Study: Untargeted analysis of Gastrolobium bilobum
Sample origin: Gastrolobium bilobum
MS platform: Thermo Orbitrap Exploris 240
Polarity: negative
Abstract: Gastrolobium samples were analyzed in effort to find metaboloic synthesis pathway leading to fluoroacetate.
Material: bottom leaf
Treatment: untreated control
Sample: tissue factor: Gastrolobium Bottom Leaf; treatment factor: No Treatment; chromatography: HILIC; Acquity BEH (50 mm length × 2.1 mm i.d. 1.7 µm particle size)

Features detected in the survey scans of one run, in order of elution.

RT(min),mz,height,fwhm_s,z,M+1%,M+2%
1.53,257.0434,2.6e5,1,-,-,-
1.53,351.1198,1.5e5,2,-,-,-
1.53,407.1099,9.6e4,1,-,-,-
1.53,207.9186,9.0e4,7,-,-,-
1.53,252.0504,5.2e4,2,-,-,-
1.54,418.0993,1.3e5,1,-,-,-
1.54,61.9892,9.1e4,2,-,-,-
1.54,391.0802,9.1e4,1,-,-,-
1.54,209.0667,8.6e4,2,-,-,-
1.54,296.0734,7.8e4,1,-,-,-
1.54,230.1034,6.0e4,2,-,-,-
1.54,184.9843,5.8e4,5,-,-,-
1.54,181.0176,4.7e5,3,-,-,-
1.54,284.0623,3.2e5,2,-,-,-
1.54,221.0666,1.4e5,2,-,-,-
1.54,401.1089,1.3e5,1,-,-,-
1.54,259.0401,8.7e4,1,-,-,-
1.54,269.0543,6.8e4,1,-,-,-
1.54,191.0561,4.9e4,7,-,-,-
1.54,188.9331,1.0e5,9,-,-,-
1.54,376.8124,8.9e4,5,-,-,-
1.54,146.9660,1.7e5,7,-,-,-
1.54,340.8375,1.5e5,7,-,-,-
1.54,189.0339,9.7e4,1,-,-,-
1.54,408.8231,8.8e4,6,-,-,-
1.54,350.0726,6.5e4,1,-,-,-
1.54,335.0596,5.6e4,2,-,-,-
1.54,173.0045,5.4e4,11,-,-,-
1.54,178.8152,5.4e4,5,-,-,-
1.54,187.8553,4.8e4,1,-,-,-
1.55,247.0724,1.1e5,2,-,-,-
1.55,182.9991,6.8e4,2,-,-,-
1.55,287.0019,6.6e4,4,-,-,-
1.55,404.8463,6.3e4,5,-,-,-
1.55,191.9321,5.0e4,5,-,-,-
1.55,93.0078,4.6e5,1,-,-,-
1.55,386.8413,2.5e5,7,-,-,-
1.55,388.0885,1.1e5,1,-,-,-
1.55,371.0980,7.9e4,1,-,-,-
1.55,461.1658,7.0e4,1,-,-,-
1.55,361.0696,7.0e4,1,-,-,-
1.55,403.1609,5.9e4,1,-,-,-
1.55,182.8967,1.1e5,4,-,-,-
1.55,252.0182,9.4e4,1,-,-,-
1.55,243.1712,6.4e4,2,-,-,-
1.56,214.8800,3.2e5,7,-,-,-
1.56,336.8588,1.7e5,6,-,-,-
1.56,277.1557,7.8e4,1,-,-,-
1.56,133.0506,3.4e5,6,-,-,-
1.56,197.8898,1.6e5,5,-,-,-
1.56,192.9287,1.1e5,8,-,-,-
1.56,244.9854,1.1e5,7,-,-,-
1.56,306.0161,8.2e4,3,-,-,-
1.56,388.8414,5.7e4,5,-,-,-
1.56,195.8553,5.5e4,4,-,-,-
1.56,244.0827,8.7e4,2,-,-,-
1.56,63.9926,5.5e4,3,-,-,-
1.56,271.9213,4.8e4,5,-,-,-
1.57,355.0095,1.7e5,9,-,-,-
1.57,228.9996,1.1e5,2,-,-,-
1.57,207.0510,6.3e4,3,-,-,-
1.57,226.9891,5.3e4,5,-,-,-
1.57,496.1310,2.3e5,1,-,-,-
1.57,479.1406,1.1e5,1,-,-,-
1.57,471.1088,8.6e4,1,-,-,-
1.57,325.0781,6.4e4,5,-,-,-
1.57,238.8583,6.2e4,4,-,-,-
1.57,343.1036,6.0e4,1,-,-,-
1.57,378.8097,5.3e4,3,-,-,-
1.57,469.1119,1.8e5,1,-,-,-
1.57,267.0735,1.5e5,1,-,-,-
1.57,406.0991,8.0e4,1,-,-,-
1.57,197.8522,5.7e4,6,-,-,-
1.57,197.9631,5.5e4,2,-,-,-
1.57,159.8787,5.1e4,4,-,-,-
1.57,80.9748,1.9e5,6,-,-,-
1.57,216.8770,1.2e5,5,-,-,-
1.57,337.8434,7.2e4,7,-,-,-
1.57,329.0646,5.7e4,2,-,-,-
1.57,174.8649,4.8e4,4,-,-,-
1.58,451.2186,6.7e4,2,-,-,-
1.58,137.9867,6.6e4,5,-,-,-
1.58,258.9159,2.4e5,7,-,-,-
1.58,68.9957,1.9e5,6,-,-,-
1.58,227.0605,7.1e4,2,-,-,-
1.58,245.9843,1.5e5,7,-,-,-
1.58,342.8363,5.6e4,7,-,-,-
1.58,230.7663,5.3e4,4,-,-,-
1.58,215.0261,5.2e4,1,-,-,-
1.58,285.9085,9.4e4,6,-,-,-
1.59,155.8742,1.9e5,7,-,-,-
1.59,356.0836,6.7e4,2,-,-,-
1.59,366.8572,5.9e4,6,-,-,-
1.59,147.0663,1.4e5,4,-,-,-
1.59,300.0937,1.3e5,1,-,-,-
1.59,316.8745,5.5e4,2,-,-,-
1.59,341.8352,2.2e5,7,-,-,-
1.59,273.0747,1.8e5,1,-,-,-
1.59,325.8623,8.9e4,6,-,-,-
1.59,146.0346,6.2e4,3,-,-,-
1.59,275.0715,5.8e4,1,-,-,-
1.59,342.0679,5.2e4,1,-,-,-
1.59,190.8425,1.1e5,17,-,-,-
1.59,231.9435,8.2e4,1,-,-,-
1.59,195.0510,6.6e4,6,-,-,-
1.60,293.0491,4.3e5,4,1,14,-
1.60,212.9792,1.9e5,8,-,-,-
1.60,216.0361,1.6e5,3,-,-,-
1.60,411.1065,1.1e5,1,-,-,-
1.60,89.0244,5.7e5,7,-,-,-
1.60,395.1308,3.7e5,1,1,16,-
1.60,225.0616,1.6e5,4,-,-,-
1.60,438.1253,1.5e5,1,-,-,-
1.60,370.1088,1.0e5,1,-,-,-
1.60,184.9929,7.0e4,2,-,-,-
1.60,210.8841,5.5e4,4,-,-,-
1.60,472.8338,4.8e4,6,-,-,-
1.60,140.9861,4.8e4,7,-,-,-
1.60,378.1407,5.2e5,1,1,17,-
1.60,362.9698,5.1e5,22,-,-,-
1.60,332.1351,2.1e5,1,-,-,-
1.60,239.0773,1.8e5,14,-,-,-
1.60,227.0567,1.0e5,3,-,-,-
1.60,343.0459,9.5e4,3,-,-,-
1.60,446.1280,9.5e4,1,-,-,-
1.60,421.1352,7.8e4,1,-,-,-
1.60,174.8650,7.0e4,1,-,-,-
1.60,413.1041,5.3e4,1,-,-,-
1.60,162.9868,5.2e4,6,-,-,-
1.60,368.1118,2.9e5,1,-,-,-
1.60,173.9262,2.0e5,9,-,-,-
1.60,177.9032,9.9e4,6,-,-,-
1.60,141.9364,5.4e4,3,-,-,-
1.61,179.0561,4.0e5,4,-,-,-
1.61,335.8910,1.8e5,6,-,-,-
1.61,157.8719,1.2e5,7,-,-,-
1.61,192.8406,5.5e4,6,-,-,-
1.61,313.1140,5.2e4,3,-,-,-
1.61,349.8294,5.1e4,3,-,-,-
1.61,118.9926,3.5e5,16,-,-,-
1.61,235.9261,3.4e5,33,-,-,-
1.61,344.9791,1.4e5,4,-,-,-
1.61,226.8012,1.0e5,7,-,-,-
1.61,168.9811,6.1e4,2,-,-,-
1.61,228.0878,6.1e4,3,-,-,-
1.61,214.0568,2.8e5,1,-,-,-
1.61,265.0541,2.3e5,1,-,-,-
1.61,129.9364,1.2e5,5,-,-,-
1.61,273.8911,1.2e5,4,-,-,-
1.61,144.9774,1.1e5,2,-,-,-
1.61,315.0504,8.1e4,2,-,-,-
1.61,239.9031,6.5e4,7,-,-,-
1.61,234.7614,6.4e4,6,-,-,-
1.61,274.8905,4.9e4,3,-,-,-
1.61,197.0666,5.6e5,2,-,-,-
1.61,151.0612,4.0e5,2,-,-,-
1.61,358.0993,4.0e5,1,1,13,-
1.61,341.1090,1.7e5,1,-,-,-
1.61,230.9407,7.7e4,2,-,-,-
1.61,395.0947,6.7e4,1,-,-,-
1.61,207.0511,6.3e4,2,-,-,-
1.61,240.8708,5.9e4,2,-,-,-
1.61,176.8259,5.0e4,4,-,-,-
1.62,326.9034,1.3e5,7,-,-,-
1.62,203.9368,8.4e4,5,-,-,-
1.62,409.0965,6.6e4,1,-,-,-
1.62,178.8153,5.3e4,1,-,-,-
1.62,175.0248,1.5e5,2,-,-,-
1.62,139.0037,1.0e5,1,-,-,-
1.62,128.9596,9.9e4,5,-,-,-
1.62,166.9937,6.7e4,4,-,-,-
1.62,226.9894,5.7e4,1,-,-,-
1.62,162.9780,5.2e4,3,-,-,-
1.62,138.8601,2.1e5,9,-,-,-
1.62,66.0098,1.2e5,1,-,-,-
1.62,161.0456,8.9e4,7,-,-,-
1.62,609.1466,8.7e4,1,-,-,-
1.62,157.9314,8.0e4,5,-,-,-
1.62,368.0755,6.0e4,1,-,-,-
1.62,233.9298,4.4e5,7,-,-,-
1.62,183.9919,3.5e5,26,-,-,-
1.62,296.0736,3.4e5,1,-,-,-
1.62,496.1309,3.1e5,1,-,-,-
1.62,479.1405,2.3e5,1,1,32,-
1.62,144.9919,8.9e4,2,-,-,-
1.63,269.0546,5.5e5,1,1,11,36
1.63,469.1118,3.7e5,1,1,21,31
1.63,188.9415,2.1e5,5,1,23,-
1.63,194.9058,2.0e5,4,-,-,-
1.63,318.9798,1.9e5,11,-,-,-
1.63,185.9474,1.1e5,4,-,-,-
1.63,330.0470,9.0e4,1,-,-,-
1.63,248.8872,8.6e4,3,-,-,-
1.63,202.9289,6.1e4,1,-,-,-
1.63,238.8702,5.4e4,2,-,-,-
1.63,347.8326,5.4e4,3,-,-,-
1.63,101.9338,5.3e4,2,-,-,-
1.63,189.9403,8.1e4,2,-,-,-
1.63,210.9313,6.7e4,2,-,-,-
1.63,248.9596,6.3e4,2,-,-,-
1.63,300.0937,4.2e5,1,-,-,-
1.63,168.8362,3.7e5,4,-,-,-
1.63,172.8303,3.1e5,6,-,-,-
1.63,299.9192,1.7e5,5,-,-,-
1.63,185.0222,1.6e5,5,-,-,-
1.63,351.0911,1.5e5,1,-,-,-
1.63,174.8286,1.3e5,5,-,-,-
1.63,208.9347,9.0e4,2,-,-,-
1.63,223.9087,8.7e4,2,-,-,-
1.63,175.9419,8.2e4,3,-,-,-
1.63,210.9692,7.5e4,2,-,-,-
1.63,143.9521,7.0e4,5,-,-,-
1.63,170.8332,5.1e5,6,-,-,-
1.63,93.0206,1.8e5,3,-,-,-
1.63,248.9218,1.2e5,5,-,-,-
1.63,142.9818,1.2e5,9,-,-,-
1.63,174.8650,6.9e4,1,-,-,-
1.63,149.0456,4.9e4,5,-,-,-
1.63,144.9235,3.2e5,5,-,-,-
1.63,185.8657,2.7e5,1,-,-,-
1.63,127.0261,1.1e5,1,-,-,-
1.63,321.9036,9.7e4,1,-,-,-
1.63,184.9929,5.7e4,1,-,-,-
1.64,170.8708,5.4e5,2,-,-,-
1.64,171.8315,4.8e5,1,-,-,-
1.64,191.8551,4.6e5,1,-,-,-
1.64,172.8678,3.9e5,3,-,-,-
1.64,100.9336,3.4e5,4,-,-,-
1.64,180.8997,3.2e5,8,-,-,-
1.64,359.8774,1.9e5,1,-,-,-
1.64,319.8266,1.9e5,1,-,-,-
1.64,215.8767,1.8e5,1,-,-,-
1.64,141.8681,1.7e5,1,-,-,-
1.64,357.8808,1.7e5,1,-,-,-
1.64,126.8810,1.5e5,2,-,-,-
1.64,173.8288,1.2e5,1,-,-,-
1.64,143.8653,9.8e4,1,-,-,-
1.64,128.8781,9.7e4,1,-,-,-
1.64,98.9719,7.5e4,5,-,-,-
1.64,240.8557,7.2e4,1,-,-,-
1.64,159.8787,6.3e4,1,-,-,-
1.64,323.9005,6.1e4,1,-,-,-
1.64,96.9696,5.5e4,3,-,-,-
1.64,315.8334,5.7e5,1,-,-,-
1.64,317.8301,5.0e5,1,-,-,-
1.64,220.8536,1.4e5,1,-,-,-
1.64,275.8797,1.4e5,1,-,-,-
1.64,162.8301,1.3e5,1,-,-,-
1.64,269.8442,1.4e5,1,-,-,-
1.64,192.9002,1.3e5,1,-,-,-
1.64,303.8603,1.2e5,1,-,-,-
1.64,217.8657,5.5e5,1,-,-,-
1.64,265.8860,3.4e5,1,-,-,-
1.64,223.8392,2.0e5,1,-,-,-
1.64,295.8737,1.6e5,1,-,-,-
1.65,75.0087,3.0e5,2,-,-,-
1.65,296.9816,2.5e5,3,-,-,-
1.65,438.6632,2.3e5,1,-,-,-
1.65,127.8703,1.9e5,1,-,-,-
1.65,221.9029,5.4e5,1,-,-,-
1.65,211.8309,5.2e5,0,-,-,-
1.65,125.8732,4.2e5,2,-,-,-
1.65,218.9653,4.1e5,2,-,-,-
1.65,116.9286,3.9e5,4,-,-,-
1.65,177.8451,2.2e5,1,-,-,-
1.65,70.9461,2.9e5,1,-,-,-
1.66,94.9250,4.5e5,2,-,-,-
1.66,199.8206,4.6e5,1,-,-,-
1.66,170.8482,4.1e5,1,-,-,-
1.66,234.0539,3.1e5,1,-,-,-
1.66,151.8741,2.8e5,1,-,-,-
1.66,213.8797,5.1e5,1,-,-,-
1.66,156.8657,4.6e5,1,-,-,-
1.66,140.9759,3.3e5,1,-,-,-
1.67,220.8536,5.5e5,1,-,-,-
1.67,223.8394,2.9e5,1,-,-,-
1.67,287.8110,2.7e5,1,-,-,-
1.67,217.8504,2.4e5,1,-,-,-
1.67,222.8505,2.9e5,2,-,-,-
1.67,182.8714,3.4e5,2,-,-,-
1.68,163.8974,4.2e5,2,-,-,-
1.68,87.0086,2.2e5,1,-,-,-
1.68,118.9308,3.1e5,1,-,-,-
1.68,286.8536,1.4e5,1,-,-,-
1.69,548.7664,3.4e5,2,1,13,45
1.69,632.7276,1.4e5,2,-,-,-
1.69,467.1669,9.5e4,1,-,-,-
1.69,716.6888,8.4e4,2,-,-,-
1.69,759.6693,7.1e4,1,1,70,-
1.70,214.9191,1.2e5,2,-,-,-
1.70,801.6491,7.6e4,1,1,74,-
1.70,885.6116,5.9e4,1,-,-,-
1.70,758.6700,4.7e4,1,-,-,-
1.70,800.6504,6.0e4,1,-,-,-
1.70,227.0609,5.1e4,1,-,-,-
1.70,634.7262,8.3e4,2,-,-,-
1.70,843.6300,6.8e4,1,-,-,-
1.71,718.6877,5.5e4,1,-,-,-
1.71,266.9501,5.2e4,2,-,-,-
1.71,371.0981,4.8e4,1,-,-,-
1.71,479.1407,2.4e5,1,1,15,-
1.71,532.7925,7.4e4,1,-,-,-
1.72,370.8147,1.3e5,1,-,-,-
1.72,98.9068,1.3e5,1,-,-,-
1.72,91.0243,7.3e4,2,-,-,-
1.72,288.8509,6.3e4,1,-,-,-
1.72,238.9654,5.8e4,1,-,-,-
1.72,89.0244,5.5e5,2,-,-,-
1.72,286.8536,1.3e5,1,-,-,-
1.72,448.8312,1.1e5,1,-,-,-
1.72,182.9992,5.9e4,1,-,-,-
1.72,90.9998,3.8e5,2,-,-,-
1.72,196.9470,1.3e5,4,-,-,-
1.72,358.8513,1.2e5,2,-,-,-
1.72,195.0511,1.1e5,1,-,-,-
1.72,442.8125,8.5e4,1,-,-,-
1.72,149.0456,8.1e4,1,-,-,-
1.72,288.0839,6.1e4,1,-,-,-
1.72,280.9084,1.8e5,4,-,-,-
1.72,364.8697,1.7e5,2,-,-,-
1.72,462.1649,1.2e5,1,1,41,-
1.72,354.8409,6.3e4,3,-,-,-
1.72,366.8678,6.3e4,1,-,-,-
1.73,182.0320,1.2e5,1,-,-,-
1.73,446.1910,1.1e5,1,-,-,-
1.73,327.1296,6.3e4,1,-,-,-
1.73,80.0016,4.9e4,3,-,-,-
1.73,235.9261,3.0e5,13,-,-,-
1.73,68.9956,1.8e5,1,-,-,-
1.73,165.0225,9.1e4,2,-,-,-
1.73,158.0459,5.6e4,3,-,-,-
1.73,144.9235,3.1e5,6,-,-,-
1.73,79.0176,5.6e4,5,-,-,-
1.73,101.9338,5.4e4,2,-,-,-
1.73,185.0222,8.5e4,2,-,-,-
1.73,270.8797,7.1e4,3,-,-,-
1.73,254.0670,5.6e4,1,-,-,-
1.73,156.0666,4.8e4,1,-,-,-
1.74,203.0224,3.6e5,1,-,-,-
1.74,272.0178,1.1e5,1,1,26,-
1.74,136.9098,6.4e4,4,-,-,-
1.74,146.0347,5.9e4,3,-,-,-
1.74,133.0506,3.9e5,3,-,-,-
1.74,100.9336,2.9e5,3,-,-,-
1.74,162.8391,1.4e5,3,-,-,-
1.74,274.8900,8.8e4,5,-,-,-
1.74,553.1561,8.1e4,1,-,-,-
1.74,279.0834,2.5e5,1,1,16,-
1.74,180.8996,2.1e5,6,-,-,-
1.74,239.0666,1.0e5,1,-,-,-
1.74,249.0954,8.2e4,1,-,-,-
1.74,213.8800,4.9e4,2,-,-,-
1.74,347.0709,3.0e5,1,1,16,-
1.74,375.1297,7.9e4,1,-,-,-
1.74,214.0568,5.0e4,1,-,-,-
1.75,296.0736,4.1e5,1,1,8,-
1.75,265.0540,2.3e5,1,-,-,-
1.75,243.0622,2.2e5,1,-,-,-
1.75,102.9568,1.7e5,5,-,-,-
1.75,160.8420,1.5e5,2,-,-,-
1.75,143.0462,1.5e5,1,-,-,-
1.75,489.1225,1.2e5,1,-,-,-
1.75,218.0305,1.1e5,2,-,-,-
1.75,385.1354,9.7e4,1,-,-,-
1.75,172.8679,9.0e4,4,-,-,-
1.75,104.9538,6.5e4,4,-,-,-
1.75,151.0612,4.9e5,1,-,-,-
1.75,421.1353,3.7e5,1,1,27,-
1.75,411.1064,2.5e5,1,1,22,28
1.75,438.1255,9.1e4,1,-,-,-
1.75,57.9757,7.1e4,5,-,-,-
1.75,170.8709,1.4e5,3,-,-,-
1.75,327.1085,1.1e5,1,-,-,-
1.75,182.9775,7.4e4,2,-,-,-
1.75,315.0510,7.1e4,1,-,-,-
1.75,426.8387,1.2e5,3,-,-,-
1.75,192.9288,8.6e4,6,-,-,-
1.75,164.8361,5.5e4,2,-,-,-
1.75,338.8672,4.7e4,3,-,-,-
1.76,315.8932,7.0e4,1,-,-,-
1.76,342.8773,1.8e5,5,-,-,-
1.76,371.0982,1.1e5,1,-,-,-
1.76,416.8833,7.7e4,4,-,-,-
1.76,432.8571,6.9e4,2,-,-,-
1.76,254.9056,6.3e4,4,-,-,-
1.76,310.1145,9.8e4,1,-,-,-
1.76,341.0880,9.4e4,1,-,-,-
1.76,332.8487,5.5e4,3,-,-,-
1.76,300.0855,4.9e4,1,-,-,-
1.77,348.8958,1.6e5,3,-,-,-
1.77,68.9957,2.5e5,3,-,-,-
1.77,232.7639,6.4e4,2,-,-,-
1.77,155.8742,2.4e5,6,-,-,-
1.77,182.8967,6.4e4,6,-,-,-
1.77,264.9345,2.5e5,5,-,-,-
1.77,234.7616,5.0e4,4,-,-,-
1.77,125.9000,4.9e4,10,-,-,-
1.78,296.9815,1.6e5,7,-,-,-
1.78,157.8720,1.2e5,6,-,-,-
1.78,175.0248,1.0e5,1,-,-,-
